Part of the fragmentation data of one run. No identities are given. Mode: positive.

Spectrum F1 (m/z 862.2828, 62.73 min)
mz,intensity
207.0229,96
237.0424,999
267.0185,24
281.0828,38
311.0776,144
341.0560,27
355.0812,93
369.0871,33
371.0728,104
385.1482,46
429.1419,58
445.1185,64
459.2308,63
503.1474,25
519.1621,27
533.2678,47
607.2391,52
681.2227,30
755.3290,20
802.6969,133
803.6598,100

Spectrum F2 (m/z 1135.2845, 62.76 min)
mz,intensity
253.0712,161
267.0560,272
268.0144,222
268.9726,186
281.0615,307
282.0456,159
283.0420,202
284.2126,225
324.9873,145
327.0027,205
341.0785,302
342.0361,406
343.0620,496
344.0532,299
355.1434,769
356.1470,769
357.0215,904
358.0548,618
359.0739,261
371.1815,544
372.0940,658
373.1529,999
374.1313,162
375.1836,326
429.0700,545
430.0475,275
431.1082,659
432.0546,394
433.1212,224
445.1155,413
446.1716,467
447.1567,503
448.1932,399
449.2000,146
450.2635,130
521.2383,275

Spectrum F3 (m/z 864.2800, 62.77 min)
mz,intensity
149.0442,20
184.0720,47
223.0631,34
237.0781,999
238.0788,239
239.0746,248
311.0964,55
312.0959,21

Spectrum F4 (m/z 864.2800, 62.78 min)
mz,intensity
206.9830,81
208.0015,43
236.9911,999
238.0030,359
238.9966,269
280.9215,25
311.0463,110
312.0714,40
313.0640,50
355.0747,76
356.0853,34
357.0624,54
371.1404,88
372.1358,59
373.1252,65
385.1174,46
387.1639,25
429.0505,23
430.2014,33
431.1173,24
445.1446,37
446.2730,22
447.1615,59
459.1318,28
460.1495,25
461.1749,30
521.2732,24
535.1729,28
609.1979,57
680.7300,22
681.6062,44
683.2960,34
757.3479,21
804.6111,107
805.6404,140
832.4023,35

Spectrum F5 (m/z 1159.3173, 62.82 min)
mz,intensity
267.1384,267
281.0503,254
282.0390,259
297.0405,241
325.0077,401
325.9649,180
327.1223,128
341.0458,580
342.1326,127
355.1133,885
356.1693,692
371.1335,999
372.1485,540
373.0975,127
429.0881,610
430.0865,198
445.1599,328
446.2239,407
503.3087,353
505.4149,128
520.2739,200
594.0345,168
691.6378,168
810.8215,390
833.7976,144
836.1459,156
836.9382,187
898.8733,127
926.8510,131
997.9761,185
1036.3965,133
1038.9531,201
1085.2153,130
1112.3390,141
1126.6007,265
1141.4098,337

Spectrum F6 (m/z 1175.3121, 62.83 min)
mz,intensity
268.0669,453
327.0005,150
342.0850,461
355.0002,453
356.0565,204
476.1663,181
537.1774,674
562.7891,463
563.9348,363
765.4960,192
835.7089,410
981.6365,266
1023.5662,294
1050.7632,732
1058.8528,567
1064.3057,352
1072.9180,576
1077.4630,413
1098.6228,444
1110.1414,389
1115.0553,400
1132.7506,999
1134.3438,337
1138.8638,380
1141.1870,278
1144.0088,503
1144.9830,503
1158.1084,887

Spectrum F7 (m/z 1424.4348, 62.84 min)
mz,intensity
835.6720,225
847.7952,489
982.1346,535
1144.6860,180
1328.2574,391
1335.8683,194
1339.1591,595
1339.8417,307
1365.5011,557
1368.9072,369
1406.4082,999

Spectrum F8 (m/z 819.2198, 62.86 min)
mz,intensity
149.0441,427
150.0432,47
167.0544,85
184.0723,990
185.0759,224
186.0767,146
221.0832,470
222.0839,125
225.0416,218
226.0425,53
239.0936,228
240.0948,78
266.9981,49
281.0498,356
282.0501,187
285.0084,326
286.0078,107
299.0604,462
300.0605,246
326.9652,35
341.0169,159
342.0164,112
344.9745,103
345.9742,50
355.0681,999
356.0686,729
359.0270,275
360.0271,196
400.9835,73
401.9841,62
415.0346,193
416.0352,168
418.9912,41
419.9944,36
429.0863,46
430.0875,32

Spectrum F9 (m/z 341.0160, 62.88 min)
mz,intensity
91.0572,22
324.9854,551
341.0164,999

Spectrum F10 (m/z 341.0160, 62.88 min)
mz,intensity
81.1081,21
95.1053,24
123.0701,20
137.1100,25
151.1563,30
179.1815,27
181.1189,48
183.1295,60
207.2549,22
209.1594,57
235.1891,26
239.2209,31
241.1219,25
253.2073,24
263.3238,41
266.2742,50
267.1202,85
280.2045,37
281.2354,341
282.1231,48
283.1605,53
284.2207,42
285.2837,81
295.2043,82
299.3644,108
305.2159,82
322.3290,123
323.2342,366
324.3535,46
324.9929,999
326.0338,442

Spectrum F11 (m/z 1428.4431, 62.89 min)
mz,intensity
339.1733,245
489.1878,569
654.2597,296
676.3506,227
692.5034,173
753.9046,178
854.3008,404
1087.8062,829
1105.5634,262
1108.2688,221
1220.6158,179
1328.4097,132
1366.2573,271
1368.4777,999
1396.3572,223
1410.6731,275

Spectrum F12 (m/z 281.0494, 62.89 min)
mz,intensity
251.0018,5
265.0186,118
266.9977,28
281.0500,999

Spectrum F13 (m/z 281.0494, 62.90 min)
mz,intensity
123.0522,24
135.0495,24
137.1079,45
151.1578,27
155.1085,34
161.1736,23
169.0272,26
181.0851,27
182.1157,22
183.2264,50
206.1407,26
207.1191,61
221.1213,114
223.1967,63
225.1344,36
235.2194,60
239.2090,46
245.2419,183
263.1931,999
264.1483,103

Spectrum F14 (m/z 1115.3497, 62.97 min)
mz,intensity
281.1264,196
341.1701,394
355.0458,999
356.1155,307
357.1346,180
371.1408,398
401.1418,184
429.2400,631
430.1315,209
431.1618,268
444.9859,248
461.2519,155
475.1320,227
489.1242,375
503.1491,688
504.1293,233
505.1191,327
519.1964,195
521.3304,138
577.2383,138
612.7037,168
653.1770,373
669.3007,142
727.2946,287
799.0750,213
810.7391,136
835.9840,315
875.2283,139
1039.4755,308
1040.1981,169
1056.2388,227
1067.4205,865
1072.1146,170
1080.1658,158
1098.0344,401
1107.4901,277

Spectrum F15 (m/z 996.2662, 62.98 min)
mz,intensity
207.0381,39
237.0891,999
266.9736,44
281.0411,46
311.1243,177
341.1066,57
355.0812,104
371.0603,92
385.0992,65
429.0796,89
445.1700,57
459.1552,71
503.1436,66
519.1888,31
533.2593,43
607.1855,48
681.2699,53
977.9708,23

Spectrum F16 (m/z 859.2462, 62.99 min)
mz,intensity
184.0649,48
208.0846,151
283.0383,49
474.5293,104
475.3912,75
559.5612,57
587.7472,49
602.2128,56
603.5236,76
651.7343,190
652.7067,120
673.6146,515
674.6462,402
679.0046,40
680.2720,53
696.7714,43
740.7374,45
759.9346,44
760.6674,96
761.6687,120
771.6521,541
772.6395,299
773.4609,49
785.0431,41
798.6611,133
799.6830,999
800.6108,447
801.8457,40
813.9087,70
814.9352,85
815.7681,100
816.7487,88
823.0118,48
823.9758,59
840.8480,540
841.8564,432

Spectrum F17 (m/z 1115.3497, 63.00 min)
mz,intensity
267.0805,349
282.1930,344
324.9887,235
341.2322,484
355.1237,999
356.0805,734
371.1431,638
429.1375,681
430.3503,287
445.2136,396
446.1683,195
489.2186,196
503.1133,552
504.3046,249
520.1411,259
577.2187,183
578.3324,385
742.5271,204
775.9694,197
802.5598,218
826.6370,180
835.6111,447
836.7655,204
869.1554,210
885.7817,191
953.1062,193
964.3751,312
1033.4083,212
1038.4055,341
1052.1357,290
1055.8685,427
1056.8723,536
1071.5582,357
1097.0575,671
1097.9806,368
1106.6223,215

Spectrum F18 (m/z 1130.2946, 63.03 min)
mz,intensity
149.0446,136
151.9651,26
205.9527,29
208.8357,30
221.0836,47
223.0620,156
225.0415,115
267.0010,47
269.0754,29
281.0500,284
285.0080,536
299.0604,349
341.0159,353
355.0680,999
359.0269,591
429.0903,53
456.6883,31
569.3409,32
624.0431,27
687.1239,33
850.9780,46
936.1721,30
961.6097,33
973.5837,33

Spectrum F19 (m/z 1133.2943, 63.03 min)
mz,intensity
250.8932,126
267.0825,339
268.0193,228
269.0176,241
280.9771,245
282.0094,269
283.0817,167
324.9890,187
325.9904,136
327.0432,105
341.0628,695
341.9830,368
342.9909,362
344.0351,96
355.0363,807
356.0451,897
357.0692,623
358.0380,177
371.0854,999
372.1102,765
373.0736,791
374.0770,194
429.0670,530
430.0581,579
431.1248,431
432.2563,200
445.0714,791
446.1816,789
447.1219,533
448.1297,262
503.1191,152
505.1980,153
506.0994,97
519.1237,129
520.1411,195
521.1986,200

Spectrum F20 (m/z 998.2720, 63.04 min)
mz,intensity
163.0600,21
223.0615,42
237.0778,999
238.0785,233
239.0748,147
311.0967,27

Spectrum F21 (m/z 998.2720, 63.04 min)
mz,intensity
206.9821,43
236.9783,999
237.9658,346
238.9879,192
281.0924,67
311.0202,146
312.0760,46
313.0965,41
341.0999,43
342.0656,40
355.1326,117
356.1489,55
357.1649,52
371.1758,100
372.2675,47
373.1547,49
385.1605,56
386.1016,33
429.1243,66
430.1520,28
431.1046,43
445.1660,32
447.1231,36
459.1296,42
460.2597,27
504.1942,35
505.0825,26
535.1416,33
607.4467,33
609.2072,68
682.3239,31
683.2776,56
835.7184,170
836.6947,149
966.2988,52
979.9486,32

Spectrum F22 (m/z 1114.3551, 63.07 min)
mz,intensity
266.9349,166
281.0251,549
325.0562,234
340.9639,242
355.0514,862
371.1197,406
415.0965,266
429.1847,999
445.2213,344
487.2986,163
504.1939,184
577.5198,185
651.2974,158
667.3279,192
835.7483,625
905.2996,263
940.0942,167
941.8517,218
953.1155,217
963.3175,322
995.8892,151
1010.8508,182
1011.8292,150
1025.9991,187
1037.2520,613
1051.1748,200
1054.1567,336
1055.0095,249
1068.6213,178
1070.0273,148
1078.0793,208
1078.9092,232
1081.6204,180
1095.9659,729
1096.7274,449
1097.3693,365

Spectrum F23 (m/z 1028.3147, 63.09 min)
mz,intensity
163.0596,42
223.0623,43
225.0425,24
237.0779,999
238.0783,200
239.0743,122
311.0968,46

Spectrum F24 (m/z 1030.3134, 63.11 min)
mz,intensity
141.9162,21
149.0442,28
163.0594,36
207.0677,25
223.0619,100
224.0647,27
225.0567,37
237.0780,999
238.0788,322
239.0748,366
240.0756,61
349.8013,21
364.7439,21
545.3837,21
567.5507,20
702.5366,22
754.0159,21

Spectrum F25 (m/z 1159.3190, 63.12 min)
mz,intensity
267.0104,179
268.0811,150
281.0179,245
282.1519,264
325.2607,144
340.9775,154
355.0713,278
356.0696,525
360.0660,203
371.0739,267
372.3042,279
373.3214,139
374.1821,141
429.1136,664
430.1202,363
445.0570,158
446.1727,175
503.1726,246
504.2029,322
519.1411,114
795.7656,154
810.9335,182
831.9659,111
837.8895,122
929.9644,132
968.8694,139
973.4324,134
1031.0081,127
1087.0461,140
1088.0153,205
1103.1117,150
1104.5907,143
1112.3113,999
1126.0847,199
1142.7699,115
1143.7869,148

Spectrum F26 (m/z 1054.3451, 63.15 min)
mz,intensity
237.1116,139
249.0779,39
251.0407,43
281.1328,103
306.0271,40
341.0304,30
355.2032,98
403.4432,50
412.3544,30
429.3059,110
435.1864,35
443.3356,69
459.5539,53
503.2221,72
549.6426,36
560.1406,54
577.3352,36
681.4572,30
731.2711,72
755.4417,75
782.6511,31
799.0095,45
827.9347,31
839.8121,33
847.4285,32
860.6552,29
891.8401,34
969.0033,31
975.4830,30
977.4092,999
979.8940,37
981.7341,37
996.2787,43
1024.0427,53
1035.9802,124
1037.2626,137

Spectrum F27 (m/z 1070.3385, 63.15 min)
mz,intensity
223.0654,97
237.0969,293
250.9623,450
265.1656,55
266.9970,436
281.2775,266
282.9290,60
324.9861,243
341.0099,283
355.0856,957
371.2576,999
429.2259,415
441.3116,67
445.2303,672
489.2570,130
503.1546,457
519.0775,334
593.2609,113
595.2859,177
669.6916,106
699.8942,70
719.9510,69
758.5643,82
875.8857,102
899.2087,308
919.3354,162
921.9149,77
993.5118,279
1006.8882,129
1010.5612,106
1020.6757,75
1021.4728,150
1025.9709,317
1039.8091,85
1052.0258,132
1053.1774,119

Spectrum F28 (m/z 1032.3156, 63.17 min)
mz,intensity
90.9113,35
93.0141,33
95.1050,33
96.9900,29
122.0882,34
163.0611,54
191.9178,37
204.9000,40
223.0613,39
237.0780,999
238.0781,550
239.0745,793
240.0754,228
241.0712,65
265.9214,50
311.0930,48
313.0911,57
383.8411,31
416.2266,33
453.9326,33
477.4217,31
612.2001,34
673.1576,35
910.2328,35
943.4050,36
990.8826,41
1009.5276,46
1016.2399,42

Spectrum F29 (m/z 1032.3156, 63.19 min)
mz,intensity
237.0566,32
238.1278,22
239.0477,34
981.6083,24
983.2395,999
983.9548,26

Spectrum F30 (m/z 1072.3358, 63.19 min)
mz,intensity
251.0697,461
253.0041,205
266.9714,269
281.1305,560
282.0093,478
325.0522,543
341.1513,687
342.2007,682
343.2022,642
355.1271,916
356.1344,781
357.0483,344
371.1720,987
372.2209,965
373.2311,575
429.2068,811
430.2622,742
431.2700,403
445.1602,751
446.0789,973
447.2667,999
503.2275,401
505.1003,564
519.2571,485
521.2237,224
768.7169,205
844.9760,223
859.7155,314
862.9943,233
884.9685,296
916.7538,219
985.3457,282
995.1183,191
998.0256,264
1008.8442,210
1023.4332,496

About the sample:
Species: Mus musculus
Mass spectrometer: LTQ Orbitrap Velos Pro
Sample: time: 2 days; material: lung; method: lipidomics LC-MS/MS positive mode, LTQ Orbitrap Velos Pro
Project: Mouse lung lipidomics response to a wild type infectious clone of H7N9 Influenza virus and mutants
